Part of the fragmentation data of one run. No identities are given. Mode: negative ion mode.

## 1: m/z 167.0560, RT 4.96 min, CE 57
123.0561	999
118.4433	172
111.7169	171
83.9943	164

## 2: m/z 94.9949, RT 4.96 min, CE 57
94.9949	999
86.8982	171
82.2676	140
58.6957	135

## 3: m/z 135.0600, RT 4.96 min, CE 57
92.0254	999
65.0144	152
66.0097	51

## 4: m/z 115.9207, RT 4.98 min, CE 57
115.9209	999
99.9258	680
106.1371	122
103.8750	108

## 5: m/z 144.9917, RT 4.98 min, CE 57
115.9208	999
75.2911	418
87.1048	400
109.8081	376
74.1833	369
116.6370	367
51.1666	366
111.9595	338
52.4650	325

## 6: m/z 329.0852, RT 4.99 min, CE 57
61.9882	999
302.7071	68
228.9776	41

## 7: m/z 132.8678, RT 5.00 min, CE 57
132.8678	999
115.9209	115
66.0098	59
50.6932	59
77.4533	49
69.6267	47

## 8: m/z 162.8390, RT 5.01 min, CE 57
162.8391	999
118.9924	196
92.9955	101
100.8929	37
142.9922	34

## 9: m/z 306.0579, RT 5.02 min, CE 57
61.9882	999

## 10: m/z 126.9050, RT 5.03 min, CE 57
126.9049	999
126.8814	20
126.9348	8

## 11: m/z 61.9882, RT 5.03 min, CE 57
61.9882	999

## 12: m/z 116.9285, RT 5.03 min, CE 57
116.9284	999
99.9258	754
73.0295	201
94.8732	41

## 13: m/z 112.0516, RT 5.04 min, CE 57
68.9957	999
112.0516	369
67.0300	205
100.6389	67
59.2087	67
58.8269	56
87.4027	56

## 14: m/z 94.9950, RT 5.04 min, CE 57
94.9951	999
76.9702	128
64.1004	120
51.6211	112
88.6255	104

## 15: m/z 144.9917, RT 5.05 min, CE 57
115.9209	999
77.5670	539
101.0608	509
63.8354	480
104.7099	462
54.0388	439

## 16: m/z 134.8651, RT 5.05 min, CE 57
92.0254	999
134.8654	356
65.0145	153
66.0099	65

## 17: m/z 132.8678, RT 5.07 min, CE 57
132.8678	999
115.9202	37
77.3451	33
56.4117	32
50.8798	32

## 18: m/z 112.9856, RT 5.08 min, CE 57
68.9957	999

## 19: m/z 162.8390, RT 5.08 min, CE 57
162.8391	999
118.9926	169
92.9958	129
142.9930	64
114.9995	35

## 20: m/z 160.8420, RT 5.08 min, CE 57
160.8420	999
116.9285	78
76.6369	32
68.0785	29

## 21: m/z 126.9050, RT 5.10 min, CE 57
126.9049	999
126.9280	21
126.8758	10

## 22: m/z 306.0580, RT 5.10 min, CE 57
61.9882	999
134.2998	58
104.1652	56
52.7786	55
128.4325	55
50.9224	54
144.3831	52

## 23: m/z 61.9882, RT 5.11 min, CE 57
61.9882	999

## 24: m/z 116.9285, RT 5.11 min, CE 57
116.9284	999
99.9258	713
73.0294	149
85.2988	32

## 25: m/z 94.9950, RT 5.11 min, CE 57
94.9952	999
76.9701	116
59.6483	107
57.3225	105

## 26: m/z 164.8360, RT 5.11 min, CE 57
164.8361	999
79.8745	54
139.0873	48
161.8284	47
59.0343	47
60.8974	47
141.1481	46
88.9369	46
159.9842	46
86.1036	45

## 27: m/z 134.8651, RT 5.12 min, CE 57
134.8653	999
92.0254	354
65.0145	51
79.9798	24

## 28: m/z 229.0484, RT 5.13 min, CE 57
53.3595	999
100.9262	970
63.1012	757
84.0018	739
64.5375	738
93.5256	713

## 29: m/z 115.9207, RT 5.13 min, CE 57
99.9257	999
115.9204	972
88.0404	134
104.9284	134

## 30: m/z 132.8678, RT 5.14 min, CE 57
132.8678	999
115.9206	39
100.5941	32
61.7022	32
69.5209	30
53.2065	29

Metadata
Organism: Homo sapiens; Rickettsia parkeri
Instrument: Thermo Q Exactive HF hybrid Orbitrap
Strain: A549
Treatment: Rickettsia parkeri infection
Material: A549 cells
Time: 4 days
Sample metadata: genotype: Rickettsia parkeri & human
Data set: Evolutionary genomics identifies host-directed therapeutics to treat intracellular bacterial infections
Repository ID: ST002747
